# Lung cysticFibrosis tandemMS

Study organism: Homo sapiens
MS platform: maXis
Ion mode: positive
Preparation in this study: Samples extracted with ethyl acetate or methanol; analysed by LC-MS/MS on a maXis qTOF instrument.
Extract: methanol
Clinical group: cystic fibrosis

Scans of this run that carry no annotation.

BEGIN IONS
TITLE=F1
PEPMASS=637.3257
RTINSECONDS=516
582.2339 57
581.2413 62
526.1770 25
525.1810 68
469.1190 26
413.0593 31
393.0846 42
337.0280 100
318.2767 29
317.3088 27
316.0681 28
313.9777 21
277.2179 23
165.9987 20
163.0132 29
147.1127 35
125.1491 20
109.0985 24
END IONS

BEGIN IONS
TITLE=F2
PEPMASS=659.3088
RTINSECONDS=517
657.3646 3
584.2487 3
503.9070 4
393.0854 3
363.2216 2
354.7241 2
352.2320 4
351.2252 10
350.2792 2
346.2657 4
346.2147 3
345.2109 14
341.2928 9
340.2891 53
339.2873 100
337.6606 2
336.2691 3
335.2229 2
END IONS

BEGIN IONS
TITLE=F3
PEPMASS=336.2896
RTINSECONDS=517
334.1429 27
333.3097 52
327.9161 35
319.0530 26
317.3028 100
317.2326 33
315.0359 28
299.2279 71
291.2741 27
289.2574 32
281.2236 39
269.1322 29
265.0420 35
214.0260 37
209.0865 33
207.1263 32
143.0921 28
129.9867 30
END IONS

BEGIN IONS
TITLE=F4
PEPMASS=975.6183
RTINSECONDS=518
678.2861 5
662.5101 8
662.2892 7
661.5070 11
661.2906 7
660.2895 33
660.1917 5
659.3697 5
659.2889 100
613.2018 6
601.8352 5
346.2040 7
345.2085 13
339.8100 5
339.2870 25
324.8287 5
243.0281 5
184.9779 5
END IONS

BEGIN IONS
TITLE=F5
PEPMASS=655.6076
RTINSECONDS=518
638.3093 2
637.3054 2
582.2395 1
581.2410 2
501.4120 2
494.4377 2
393.0866 1
352.2318 6
351.2255 15
346.2087 1
341.2949 3
340.2901 20
340.1053 1
339.2872 100
337.0241 1
336.2749 3
END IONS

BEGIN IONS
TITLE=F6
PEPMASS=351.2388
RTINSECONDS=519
349.2968 28
349.1849 100
346.9286 32
329.2793 30
328.7235 36
326.8253 40
326.1423 27
321.2350 28
317.2361 34
315.3113 29
313.7870 27
308.2680 58
290.0327 36
225.0319 31
185.0483 30
149.0623 28
123.1142 30
112.0839 38
END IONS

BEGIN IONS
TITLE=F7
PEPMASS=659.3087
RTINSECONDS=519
657.3849 7
595.4826 6
515.2947 5
485.2877 6
363.2212 5
355.2751 6
353.7505 5
352.2279 24
351.2257 100
350.7335 5
349.2153 5
345.2143 8
340.2913 32
339.2870 43
323.8147 7
298.9914 5
298.1870 5
223.1943 7
END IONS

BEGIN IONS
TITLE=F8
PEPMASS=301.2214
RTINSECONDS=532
278.2589 8
277.0423 10
276.2617 19
275.2570 25
258.2511 100
257.2469 64
254.1441 9
240.2405 49
239.2386 20
223.2390 9
197.0865 8
191.0667 8
180.1823 8
176.2093 8
164.1353 8
131.1074 11
111.1192 8
94.9129 8
END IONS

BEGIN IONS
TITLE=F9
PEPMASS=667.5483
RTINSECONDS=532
644.4705 70
597.2319 100
535.3347 69
479.7552 81
445.2796 84
407.2933 70
405.2281 73
357.0475 75
341.3007 72
339.2235 81
325.2126 69
323.2696 81
322.2738 72
309.2225 72
301.2106 76
289.0951 76
247.2488 73
240.0845 69
END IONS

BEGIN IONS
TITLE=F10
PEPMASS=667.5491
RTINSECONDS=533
665.4880 83
665.3802 72
664.4927 73
623.3430 77
607.4220 77
513.3412 80
512.8951 81
462.2605 100
409.7462 78
375.2390 77
369.2052 81
366.3171 75
354.2223 72
347.1919 72
339.2895 78
328.1792 72
283.0717 86
159.1148 70
END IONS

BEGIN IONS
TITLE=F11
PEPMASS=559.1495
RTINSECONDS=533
553.1894 7
469.4142 7
431.0830 8
373.0944 12
372.1201 8
372.0932 10
360.0348 7
303.2182 9
302.2143 16
301.2095 100
300.8693 7
299.0761 8
287.0319 9
283.2927 7
277.0489 7
209.1556 10
172.0430 8
166.0499 8
END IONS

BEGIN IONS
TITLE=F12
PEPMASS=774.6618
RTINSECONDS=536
772.6550 7
772.6049 8
772.4869 9
771.4856 21
770.6544 7
505.3482 7
426.2999 7
386.3218 8
378.2698 7
339.2864 23
337.2738 9
281.1899 8
205.1949 9
185.0741 14
184.0737 100
158.9589 8
129.9891 8
113.9046 11
END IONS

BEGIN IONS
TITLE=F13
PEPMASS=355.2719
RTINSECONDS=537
353.2418 65
331.3233 72
315.1559 58
297.2018 67
297.1401 83
284.2914 74
271.0940 55
269.8736 83
269.1060 54
253.7921 72
253.2662 64
206.0196 77
200.1453 100
199.1333 97
183.0941 78
149.0477 51
143.0778 81
116.9312 75
END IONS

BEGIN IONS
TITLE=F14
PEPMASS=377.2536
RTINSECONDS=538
375.2871 69
375.2372 68
375.1580 55
375.0270 58
371.3144 52
371.2245 69
343.1960 78
330.2077 100
314.2701 71
307.8455 81
307.2245 66
307.1268 71
238.8529 58
209.1526 66
207.1234 78
168.0916 69
167.0126 74
119.0881 68
END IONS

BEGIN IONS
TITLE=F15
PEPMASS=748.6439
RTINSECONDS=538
746.6056 12
744.6041 13
727.2283 8
602.4649 9
597.4554 10
504.3431 10
495.3405 8
446.3170 10
426.3210 9
422.7997 10
418.2304 9
395.1905 9
371.2339 9
358.1609 9
285.2986 9
184.0738 100
183.8594 11
177.1162 9
END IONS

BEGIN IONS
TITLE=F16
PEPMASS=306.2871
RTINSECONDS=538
304.2982 100
304.2552 46
290.8907 30
290.1175 39
288.1960 30
277.0312 50
275.0375 86
272.2648 29
262.2349 31
242.0800 37
235.9532 29
218.9025 39
209.1527 44
207.9776 28
199.2205 30
176.8595 28
158.9820 41
120.1260 27
END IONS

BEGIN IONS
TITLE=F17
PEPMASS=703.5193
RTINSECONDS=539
687.5208 6
650.9921 7
530.3289 6
513.2916 6
390.2320 10
389.2357 15
377.2368 11
374.2916 7
373.2276 7
372.2317 35
371.2241 100
365.3025 26
305.2714 6
251.1085 7
231.0737 7
184.0716 26
137.9838 6
124.9666 6
END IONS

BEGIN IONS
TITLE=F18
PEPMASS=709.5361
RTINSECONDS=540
644.6318 6
543.8794 6
493.3411 7
488.3516 6
406.3300 6
378.7386 6
378.2440 34
377.2411 100
372.3463 6
372.2235 6
367.3190 6
366.3037 13
365.3038 50
285.2213 6
247.7307 7
185.0770 6
184.0709 13
183.0644 7
END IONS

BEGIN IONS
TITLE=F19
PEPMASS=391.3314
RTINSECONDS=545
389.2723 74
389.1931 98
389.1310 88
388.2720 86
387.2651 76
385.9586 81
379.3698 74
351.2701 88
328.1754 88
327.2319 78
313.2902 100
239.0558 83
232.0514 84
214.0404 74
174.9964 81
173.0909 88
159.0017 81
122.0920 91
END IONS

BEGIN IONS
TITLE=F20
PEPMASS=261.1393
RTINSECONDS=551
259.1060 12
259.0421 11
249.2548 14
226.1493 30
219.1437 14
219.0966 12
217.2248 14
217.1446 63
208.1378 100
199.1326 43
181.1716 11
173.8272 18
156.0777 13
149.0127 18
130.9975 14
125.9649 13
120.9625 14
97.0432 11
END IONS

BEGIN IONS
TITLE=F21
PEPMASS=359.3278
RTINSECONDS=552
357.1862 13
342.3101 23
341.3053 95
339.2562 13
285.2771 20
268.2724 35
267.2671 100
249.2559 13
193.1982 13
175.1517 8
174.1579 8
166.9097 8
151.1487 10
137.1309 8
123.1162 8
111.1175 9
109.0998 13
97.1000 10
END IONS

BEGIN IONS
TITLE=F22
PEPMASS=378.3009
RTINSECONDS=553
359.3131 78
359.0802 51
343.2292 59
342.3106 50
340.7568 50
340.2061 52
339.1811 100
337.7374 55
324.0081 49
311.1811 48
285.2815 50
267.2730 76
265.0420 48
251.1273 46
217.0373 44
196.0739 50
195.1334 67
150.1890 52
END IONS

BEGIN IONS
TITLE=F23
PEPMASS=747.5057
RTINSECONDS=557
747.5015 2
745.5903 3
744.5823 4
690.4332 1
405.2552 1
388.2386 2
387.2381 4
386.2370 33
386.0987 1
385.2341 100
385.1597 2
383.3048 2
364.2515 2
353.2457 1
189.0167 2
184.0735 14
174.8540 1
171.0040 1
END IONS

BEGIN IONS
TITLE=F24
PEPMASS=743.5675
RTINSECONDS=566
581.4050 1
396.2313 1
386.2375 14
385.2345 100
384.6855 1
381.2971 2
378.3490 1
353.6644 1
349.9440 1
292.0657 1
290.7174 1
287.1267 2
278.0663 1
226.9489 1
184.0723 11
171.0163 1
119.0881 1
110.1252 1
END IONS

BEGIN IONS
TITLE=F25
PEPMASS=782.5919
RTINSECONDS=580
780.6110 12
780.5428 27
779.5108 16
778.5349 23
668.5646 11
620.9103 14
601.5072 11
582.1529 11
577.5220 11
461.3447 13
381.2987 27
341.3110 11
293.0658 14
239.2376 10
219.0934 11
184.0740 100
146.9830 11
125.0012 12
END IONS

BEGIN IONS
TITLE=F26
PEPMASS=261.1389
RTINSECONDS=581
259.1061 28
259.0741 100
242.0024 28
217.1485 34
208.1402 42
204.0170 37
196.1378 28
173.0857 38
142.8541 40
129.9594 35
127.0210 34
END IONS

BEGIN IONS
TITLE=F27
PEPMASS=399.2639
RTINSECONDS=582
397.3231 79
397.2244 61
384.3539 82
383.3323 91
382.7836 64
341.2894 100
340.2280 69
289.2505 62
287.1189 60
259.2695 68
231.0827 82
217.1632 81
191.1023 82
175.0727 62
169.1094 66
147.1109 67
146.1015 65
135.0016 74
END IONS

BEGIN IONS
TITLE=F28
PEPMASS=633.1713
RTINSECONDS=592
631.3058 55
630.5635 55
618.6479 62
617.4366 91
442.7977 88
430.8228 61
362.9245 89
355.0652 64
268.9984 54
264.2730 72
242.8607 67
226.9501 65
223.0606 100
208.0292 54
200.1031 54
195.0945 59
142.0943 74
133.0876 61
END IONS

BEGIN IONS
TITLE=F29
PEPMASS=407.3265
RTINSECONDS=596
405.2605 56
359.2426 43
349.1831 62
341.2236 46
341.1685 41
337.1517 59
328.2767 76
323.2281 57
291.8926 46
264.2687 56
251.1495 60
242.1513 56
213.1916 52
208.1010 49
206.9088 52
165.0900 61
149.0235 100
141.0670 52
END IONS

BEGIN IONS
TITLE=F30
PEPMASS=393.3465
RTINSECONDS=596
390.8241 64
377.3810 68
371.7173 58
369.7177 88
362.1935 100
358.1460 62
350.3687 67
327.2429 62
307.1862 74
287.1398 58
281.8547 74
274.3435 62
255.0139 62
189.8943 64
184.0781 59
150.0209 65
136.0115 68
113.1438 63
END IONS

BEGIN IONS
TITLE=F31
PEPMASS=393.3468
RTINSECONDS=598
391.1175 78
390.2503 100
379.3102 96
359.2535 75
355.1362 67
350.2806 97
345.2703 87
331.3075 73
329.2394 69
322.9738 90
310.8511 67
289.1659 69
265.9657 73
242.0767 67
238.9112 81
213.1884 78
173.0778 75
153.0699 66
END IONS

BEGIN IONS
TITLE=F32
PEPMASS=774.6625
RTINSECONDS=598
772.6525 7
772.6187 5
772.4930 8
771.6435 10
771.4875 22
770.6042 4
757.5446 4
610.9521 4
459.2324 4
339.2880 10
271.9134 5
226.9557 8
185.0762 7
184.0729 100
174.9859 4
146.9806 4
143.0373 4
124.9991 5
END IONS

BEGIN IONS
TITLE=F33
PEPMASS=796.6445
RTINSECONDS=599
794.5991 14
781.5445 18
780.5482 18
760.9214 12
737.5369 13
698.4766 17
592.5578 11
591.5687 16
512.4397 11
471.3728 11
339.2862 11
333.9490 11
221.2309 11
197.9811 12
195.0006 21
184.0738 100
146.9772 20
109.1046 12
END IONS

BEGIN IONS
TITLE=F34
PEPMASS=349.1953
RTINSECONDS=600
347.1657 100
347.1315 49
304.2536 51
293.2842 46
229.0006 71
225.2110 63
215.1917 70
163.1467 67
155.9857 43
111.0731 53
103.0704 45
END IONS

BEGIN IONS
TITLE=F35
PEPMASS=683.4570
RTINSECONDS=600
681.5293 65
681.4359 60
680.4270 72
618.4943 61
617.2778 64
614.4662 61
613.3382 100
606.5786 75
556.3849 58
517.3063 79
448.0208 60
413.2667 90
403.2959 58
371.2569 85
355.2524 68
292.0793 67
225.0468 83
158.9591 85
END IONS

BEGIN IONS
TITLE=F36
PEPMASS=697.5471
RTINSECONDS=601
695.4075 23
639.4312 38
638.4582 35
635.9228 21
627.2100 21
543.3646 22
542.4050 20
515.4660 35
514.4575 100
491.2302 40
489.1301 20
371.2531 20
363.7170 18
355.2676 19
184.0722 96
161.0327 21
148.0511 18
146.9793 65
END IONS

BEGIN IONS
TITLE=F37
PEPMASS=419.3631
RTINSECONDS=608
417.4055 81
417.3310 63
417.1779 62
416.3899 69
412.3038 71
409.9399 94
391.3011 100
372.2471 90
356.1349 63
353.1002 60
306.2388 65
285.1075 69
258.8761 78
216.9198 81
209.1155 88
172.1137 66
169.0062 59
126.0388 60
END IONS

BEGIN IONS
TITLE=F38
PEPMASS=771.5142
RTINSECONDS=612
769.4337 8
767.5269 9
712.8574 8
636.8866 8
623.3926 8
569.3129 8
430.9111 9
399.2555 9
395.3002 7
393.2927 9
351.2853 8
226.9535 23
196.9775 7
185.0739 18
184.0714 100
176.0614 7
158.9642 7
146.9813 13
END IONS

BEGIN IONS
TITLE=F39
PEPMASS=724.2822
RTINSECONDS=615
722.5018 7
702.2472 4
687.2305 8
686.2339 21
685.2294 49
684.2341 47
683.2333 100
670.1993 3
669.1947 6
668.2094 9
667.1982 13
629.1622 5
628.1606 4
627.1656 6
449.1180 5
418.2103 3
415.1099 6
184.0712 16
END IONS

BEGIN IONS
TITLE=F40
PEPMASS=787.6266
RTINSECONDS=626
784.5763 22
783.5729 53
782.5715 12
724.4794 17
723.5388 35
666.4565 11
600.5040 14
579.5269 19
540.5491 11
540.4708 15
430.9099 18
385.2387 11
338.2058 12
226.9516 18
185.0767 23
184.1011 12
184.0734 100
146.9799 21
END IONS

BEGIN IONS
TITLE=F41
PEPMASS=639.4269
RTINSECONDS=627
637.3516 100
636.4295 63
618.6209 62
581.4053 71
571.3083 62
570.3292 90
569.3190 96
445.3886 60
375.2120 60
364.8486 69
364.3459 69
362.9417 71
282.3023 64
265.2655 59
197.9728 73
177.1639 73
167.0898 59
129.9822 68
END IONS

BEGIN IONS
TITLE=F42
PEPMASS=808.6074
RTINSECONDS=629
806.5657 28
805.5525 11
676.5270 11
673.8234 10
569.4603 9
417.2670 9
374.7807 10
340.9810 9
254.1474 11
226.9523 16
217.0901 11
189.1576 9
184.0723 100
165.0056 9
158.9743 9
146.9815 17
145.8757 9
111.0941 11
END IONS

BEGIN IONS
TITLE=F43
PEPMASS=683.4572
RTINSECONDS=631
681.4191 64
681.3782 72
679.7084 64
617.5076 100
616.3052 51
613.3502 77
576.0837 51
563.3904 52
521.5283 55
521.4510 62
491.1039 61
375.2432 57
326.8761 65
287.1602 55
269.3055 50
225.0381 51
200.1061 51
170.0890 57
END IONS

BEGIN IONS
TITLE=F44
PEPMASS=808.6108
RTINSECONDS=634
806.5536 19
805.5548 11
794.8958 9
625.5184 11
604.5421 21
603.5364 11
596.4687 10
592.1666 10
571.2750 9
566.8931 12
469.9274 9
430.9127 11
370.2342 9
227.9542 9
226.9471 20
185.0771 10
184.0734 100
146.9840 16
END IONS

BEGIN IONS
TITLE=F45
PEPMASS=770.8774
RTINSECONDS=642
768.4927 21
766.5278 14
744.5136 14
735.5399 9
566.8867 16
498.8970 18
443.2913 9
430.9245 9
270.9791 9
226.9520 15
184.0721 100
175.1069 9
151.1461 15
146.9870 11
139.0748 10
136.9130 9
124.9976 9
124.9398 9
END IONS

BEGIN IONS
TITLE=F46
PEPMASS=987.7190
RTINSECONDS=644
941.6497 7
723.4733 6
591.5702 5
573.3158 6
570.3849 17
569.3768 31
560.4989 10
443.3050 8
442.2986 20
441.2937 100
434.0821 5
412.1894 6
378.9062 7
336.9402 6
226.9846 6
226.9526 6
206.9968 5
158.9675 6
END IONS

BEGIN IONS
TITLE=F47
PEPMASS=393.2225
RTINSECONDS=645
391.4145 86
391.2806 62
391.1909 100
391.0957 73
390.3289 70
388.3073 83
311.9570 73
266.0793 76
261.9190 68
259.0773 76
241.1922 73
225.1422 78
223.1258 68
184.0752 70
164.1504 78
149.0259 87
146.0991 89
111.9891 60
END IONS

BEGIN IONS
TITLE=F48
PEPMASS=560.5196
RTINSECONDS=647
558.8427 72
558.2925 100
557.3149 82
543.4115 72
521.8781 78
521.3193 70
514.3202 77
475.2516 78
461.9187 78
448.6616 68
442.1327 73
433.0974 75
429.0699 76
379.1418 68
376.4041 76
281.3073 70
267.2655 68
226.9505 77
END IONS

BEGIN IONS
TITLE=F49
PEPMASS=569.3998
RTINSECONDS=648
567.3144 36
534.8287 42
528.9786 30
457.1804 36
431.9278 30
430.9070 28
397.2542 30
375.7197 28
366.9535 30
362.9261 100
319.1102 34
276.0433 35
275.0427 28
226.9533 79
208.8537 33
174.1424 35
158.9619 62
138.8921 28
END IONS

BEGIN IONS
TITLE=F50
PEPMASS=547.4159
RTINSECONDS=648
547.4166 7
545.3720 13
530.3797 5
516.8002 5
481.2512 6
441.2960 7
435.2703 8
412.2269 5
408.2537 6
323.1498 14
322.3382 6
307.1377 11
306.1430 38
305.1376 100
282.7139 6
200.1174 5
194.0178 17
193.0123 74
END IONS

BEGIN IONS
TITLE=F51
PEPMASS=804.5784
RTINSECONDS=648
801.6465 13
800.6534 10
739.2263 10
625.5067 13
442.2862 14
389.2846 9
386.2470 10
385.2347 9
327.2538 10
311.1358 10
265.9630 29
261.1055 10
226.9469 12
184.0734 100
146.9823 13
129.9852 9
125.0001 11
117.0690 10
END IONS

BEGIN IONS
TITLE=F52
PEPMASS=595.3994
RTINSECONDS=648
593.3948 100
593.3522 81
592.3649 88
561.1873 60
549.3361 66
527.8353 61
525.2837 91
507.3416 72
506.2129 65
494.1021 59
424.1758 66
383.2787 65
329.1497 63
261.0315 61
214.1280 74
185.1567 71
184.0755 63
174.0872 72
END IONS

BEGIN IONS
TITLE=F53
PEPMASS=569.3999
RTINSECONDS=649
567.8853 59
567.3140 97
549.3261 52
513.1927 57
501.6975 59
495.0133 49
437.2142 48
430.9175 52
419.8802 53
416.7551 52
371.2304 53
362.9281 50
355.7330 53
278.8135 52
256.9620 51
227.1920 64
226.9489 100
144.0935 52
END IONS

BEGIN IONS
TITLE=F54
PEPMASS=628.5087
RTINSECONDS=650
626.3819 6
626.3171 5
562.5065 10
561.5035 48
560.5009 100
559.4635 6
551.8521 6
527.2319 5
523.2635 6
516.1942 5
499.2985 6
499.2451 6
451.4090 6
336.9410 7
269.2205 6
268.2942 6
200.9625 6
145.1078 6
END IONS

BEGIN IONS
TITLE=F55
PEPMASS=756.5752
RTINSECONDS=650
754.5352 16
752.5187 8
685.4418 6
626.3868 7
551.5079 14
488.8665 6
487.9256 8
335.2632 6
226.9432 8
221.2223 6
218.9143 8
216.9285 6
211.0040 6
184.0736 100
177.9514 7
146.9784 16
125.0000 11
104.1100 7
END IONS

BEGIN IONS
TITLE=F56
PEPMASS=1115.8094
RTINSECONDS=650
782.5668 3
770.5454 3
581.5158 3
572.4083 3
571.3899 16
570.7903 3
570.3828 37
569.3812 100
567.2642 3
560.5015 4
544.8080 3
458.2577 4
457.2499 8
430.9014 3
401.9428 3
265.9637 6
233.9071 2
226.9457 3
END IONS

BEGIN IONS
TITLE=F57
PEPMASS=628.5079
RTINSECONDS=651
626.3796 5
624.3866 4
595.8471 3
565.2995 4
562.5052 5
561.5027 29
560.4996 100
560.3201 4
542.0671 3
541.2892 3
410.2618 5
388.9234 5
362.9209 4
257.1917 4
257.1087 4
213.1132 5
171.1101 4
169.0966 3
END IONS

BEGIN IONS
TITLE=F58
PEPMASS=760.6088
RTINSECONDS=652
758.5444 5
757.5493 11
757.5065 6
756.5541 11
756.4587 6
740.1295 6
697.4923 6
560.5027 6
239.2375 5
227.9573 5
226.9524 20
216.9223 8
213.0695 6
185.0753 8
184.0735 100
158.9640 9
146.9826 12
143.1017 5
END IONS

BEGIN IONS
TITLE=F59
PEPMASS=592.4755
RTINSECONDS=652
590.4268 38
589.4107 41
573.3904 35
548.3989 39
542.2709 32
526.3003 44
459.2968 35
421.3163 35
347.1993 39
305.1399 100
252.8771 32
217.1223 43
200.9540 33
199.1082 35
174.0819 33
173.0770 91
171.1023 38
155.0703 33
END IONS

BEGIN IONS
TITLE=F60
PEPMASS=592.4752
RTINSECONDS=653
561.0368 23
549.3411 27
545.4451 24
525.2861 34
423.2055 25
380.2818 24
337.1750 23
309.3418 27
305.1328 100
254.1571 23
230.1133 25
193.0093 27
186.0866 29
177.1642 26
173.0776 76
161.1239 24
153.0530 32
142.0566 27
END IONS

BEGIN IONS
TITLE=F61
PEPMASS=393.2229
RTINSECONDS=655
391.1552 100
362.1899 86
346.1733 69
332.1994 72
329.9803 95
325.1661 71
323.1459 69
305.1534 77
295.1682 74
289.1595 82
285.9578 91
264.2751 71
256.0157 82
254.9759 88
199.1672 92
186.9885 78
154.9465 69
141.8763 69
END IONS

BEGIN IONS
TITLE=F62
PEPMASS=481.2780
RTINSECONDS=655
452.3141 6
448.1812 5
443.3003 10
442.2986 27
441.2970 100
367.3460 5
366.8619 6
305.8453 7
297.1575 6
287.1365 6
284.8118 5
279.9242 5
218.1908 7
209.1211 5
209.0176 5
188.0947 6
177.0740 6
144.9976 5
END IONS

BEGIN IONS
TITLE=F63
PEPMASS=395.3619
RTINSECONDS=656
393.2926 8
393.2077 100
392.3362 5
389.7004 8
376.2300 5
363.8650 6
358.1496 5
356.9946 6
346.3655 7
331.9018 6
330.8479 7
312.8679 5
307.0954 7
265.9593 6
257.0963 6
231.0767 7
226.9580 5
158.9617 7
END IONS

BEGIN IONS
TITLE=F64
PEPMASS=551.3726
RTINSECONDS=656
548.2914 49
540.8400 61
518.8369 54
516.2661 50
482.2552 52
481.2591 83
477.7482 53
461.9695 61
361.1453 62
307.1442 74
306.1443 83
305.1376 100
303.1407 53
217.1017 49
194.0134 49
193.0093 60
191.0996 54
180.0941 57
END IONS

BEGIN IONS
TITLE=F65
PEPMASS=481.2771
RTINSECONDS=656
479.2675 9
478.3920 11
478.3212 8
478.2354 10
461.2941 10
443.3157 17
442.2987 36
441.2976 100
440.3059 8
427.4391 8
417.9660 9
402.2737 10
303.8997 10
276.1521 8
240.1553 9
226.9490 8
166.0908 9
150.9751 10
END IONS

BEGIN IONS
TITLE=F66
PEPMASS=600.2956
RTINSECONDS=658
597.6025 72
597.3906 100
581.3297 61
552.7038 59
529.3681 67
525.6304 80
513.2159 60
477.1146 57
467.9205 59
386.2410 73
329.8904 72
302.1895 68
265.9640 83
226.9516 93
200.9543 68
183.0621 68
172.8689 59
155.0681 59
END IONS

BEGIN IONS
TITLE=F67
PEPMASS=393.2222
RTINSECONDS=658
391.6871 56
391.3092 48
391.2226 54
391.1927 100
391.1469 63
375.3129 57
367.3732 46
364.9406 47
355.3171 61
310.1192 53
265.2660 72
227.2073 61
223.8313 54
191.9343 56
173.0782 47
END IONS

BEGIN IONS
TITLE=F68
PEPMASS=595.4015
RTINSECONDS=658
593.4435 77
593.2915 51
586.2665 68
534.8293 48
529.8214 49
526.2971 54
525.2821 100
509.2729 52
492.5604 52
474.2075 47
392.0692 53
370.9856 50
292.1684 56
280.9240 60
246.1493 63
221.1397 64
194.0126 52
188.9691 49
END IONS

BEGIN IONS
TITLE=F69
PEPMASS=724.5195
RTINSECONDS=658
722.5114 36
721.5297 27
720.3680 23
705.4848 28
678.8068 25
583.4999 21
564.0003 23
449.0583 21
419.6810 30
362.9366 25
361.2839 31
311.3046 20
291.2340 20
213.1105 24
184.0728 100
183.8841 20
183.1671 22
146.9808 25
END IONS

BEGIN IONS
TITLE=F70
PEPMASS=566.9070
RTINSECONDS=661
565.3542 25
546.7043 28
546.5159 30
543.6570 21
498.9249 24
485.4851 23
484.2060 20
433.1136 20
430.9162 26
377.2110 20
362.9256 41
265.2753 20
264.2650 34
252.2700 21
226.9512 100
177.1163 21
158.9631 40
129.9890 19
END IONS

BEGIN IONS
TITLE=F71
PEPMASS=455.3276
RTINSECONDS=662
453.7880 34
453.3623 39
453.2114 100
439.0968 35
439.0051 35
377.9536 34
331.0961 34
329.1642 54
297.1851 39
280.1008 34
275.1121 42
249.0951 39
239.1547 33
233.1624 37
230.1374 33
201.0417 35
184.8835 37
175.0198 82
END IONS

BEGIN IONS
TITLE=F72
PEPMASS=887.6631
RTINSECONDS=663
887.6503 16
723.6071 9
691.4396 9
621.4775 10
567.4385 13
544.3397 10
463.2146 10
457.3211 10
457.2699 19
456.3135 50
455.4339 9
455.3129 100
441.3135 16
430.9101 8
315.1423 10
226.9522 24
187.0975 10
161.0936 9
END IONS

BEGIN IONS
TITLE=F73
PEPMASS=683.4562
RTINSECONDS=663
634.9154 49
626.5662 51
615.4904 46
613.3436 100
597.3295 60
547.9473 53
419.2201 64
416.2599 68
368.3878 47
282.2791 60
264.2654 52
243.1199 82
242.9383 60
237.1160 46
158.9668 48
139.9845 60
136.0881 46
129.1580 46
END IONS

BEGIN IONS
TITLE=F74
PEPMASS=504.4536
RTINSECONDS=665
501.3870 29
486.3427 32
459.2263 28
457.2703 37
437.2304 100
418.9631 29
407.2008 26
359.2009 26
300.9590 31
296.1960 32
281.8879 39
253.1143 27
247.2050 27
232.1303 42
215.7700 34
188.1041 36
184.8909 28
155.0826 36
END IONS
